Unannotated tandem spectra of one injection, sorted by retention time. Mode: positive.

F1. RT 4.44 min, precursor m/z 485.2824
{"peak_list": [[110.071, 100.0], [156.078, 74.7], [159.090, 45.6], [170.053, 21.8], [180.104, 22.8], [184.071, 21.8], [187.111, 22.8], [187.143, 51.7], [201.123, 27.6], [215.138, 26.1], [229.118, 23.1], [236.139, 22.3], [293.205, 20.3], [428.849, 21.3], [438.295, 87.0], [464.314, 29.8], [466.295, 37.6], [482.275, 27.1]]}

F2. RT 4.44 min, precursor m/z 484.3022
{"peak_list": [[110.070, 23.2], [120.082, 9.1], [130.088, 7.9], [156.076, 35.4], [215.133, 5.4], [438.297, 16.8], [439.294, 9.2], [464.280, 7.3], [464.315, 6.9], [466.295, 10.4], [482.283, 10.0], [484.301, 100.0]]}

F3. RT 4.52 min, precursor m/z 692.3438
{"peak_list": [[86.097, 25.2], [110.070, 15.3], [130.064, 69.7], [147.114, 22.2], [159.091, 100.0], [160.094, 14.7], [187.143, 16.4], [201.122, 10.7], [230.076, 14.4], [234.133, 17.2], [235.119, 35.7], [260.195, 23.0], [331.152, 18.3], [343.159, 11.7], [345.103, 28.9], [458.187, 19.0], [504.320, 14.4], [626.272, 14.5]]}

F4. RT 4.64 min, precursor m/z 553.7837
{"peak_list": [[86.098, 28.4], [110.070, 17.4], [120.082, 26.3], [136.077, 31.5], [159.091, 19.5], [187.142, 38.6], [518.227, 21.2], [536.232, 100.0], [537.237, 44.0]]}

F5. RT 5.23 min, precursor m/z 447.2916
{"peak_list": [[109.101, 2.7], [110.073, 2.5], [137.050, 3.0], [379.186, 2.8], [445.246, 4.2], [447.293, 100.0]]}

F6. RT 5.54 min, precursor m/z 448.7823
{"peak_list": [[107.086, 8.5], [133.100, 9.5], [135.115, 8.1], [159.116, 14.9], [177.125, 7.5], [195.138, 10.3], [353.245, 8.5], [355.264, 26.5], [356.266, 12.2], [410.255, 8.0], [411.219, 12.6], [429.230, 43.1], [430.233, 10.9], [437.776, 8.7], [445.225, 19.1], [446.231, 9.2], [446.278, 9.1], [447.241, 100.0]]}

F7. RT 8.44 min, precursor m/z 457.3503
{"peak_list": [[162.022, 4.2], [165.090, 15.6], [177.093, 3.3], [457.350, 100.0]]}

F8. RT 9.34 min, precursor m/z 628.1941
{"peak_list": [[149.045, 8.1], [223.063, 71.9], [224.061, 13.6], [225.042, 18.3], [281.050, 11.8], [285.010, 33.4], [286.009, 11.2], [297.084, 8.1], [299.062, 41.5], [300.062, 14.5], [341.019, 8.5], [355.070, 100.0], [356.072, 25.1], [357.070, 15.9], [359.028, 27.3], [371.099, 19.7], [372.103, 8.5], [429.092, 8.4]]}

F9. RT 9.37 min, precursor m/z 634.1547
{"peak_list": [[223.063, 21.8], [224.061, 14.6], [225.058, 20.2], [227.037, 11.0], [285.010, 12.6], [286.011, 10.9], [287.007, 20.2], [288.006, 11.2], [299.067, 24.8], [300.063, 17.9], [301.057, 14.0], [355.068, 16.1], [356.073, 23.6], [357.066, 47.8], [358.072, 32.7], [359.067, 14.0], [373.097, 11.5], [634.153, 100.0]]}

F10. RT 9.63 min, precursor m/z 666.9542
{"peak_list": [[87.043, 100.0], [200.120, 21.1], [203.124, 24.6], [646.434, 20.9], [647.444, 26.9], [663.429, 18.1]]}

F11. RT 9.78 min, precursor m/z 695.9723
{"peak_list": [[87.045, 100.0], [417.241, 21.7]]}

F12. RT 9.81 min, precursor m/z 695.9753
{"peak_list": [[81.030, 18.1], [87.044, 100.0], [203.132, 18.5], [284.815, 18.3], [649.423, 15.8], [675.954, 19.5]]}

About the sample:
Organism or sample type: Mus musculus
MS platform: maXis
Preparation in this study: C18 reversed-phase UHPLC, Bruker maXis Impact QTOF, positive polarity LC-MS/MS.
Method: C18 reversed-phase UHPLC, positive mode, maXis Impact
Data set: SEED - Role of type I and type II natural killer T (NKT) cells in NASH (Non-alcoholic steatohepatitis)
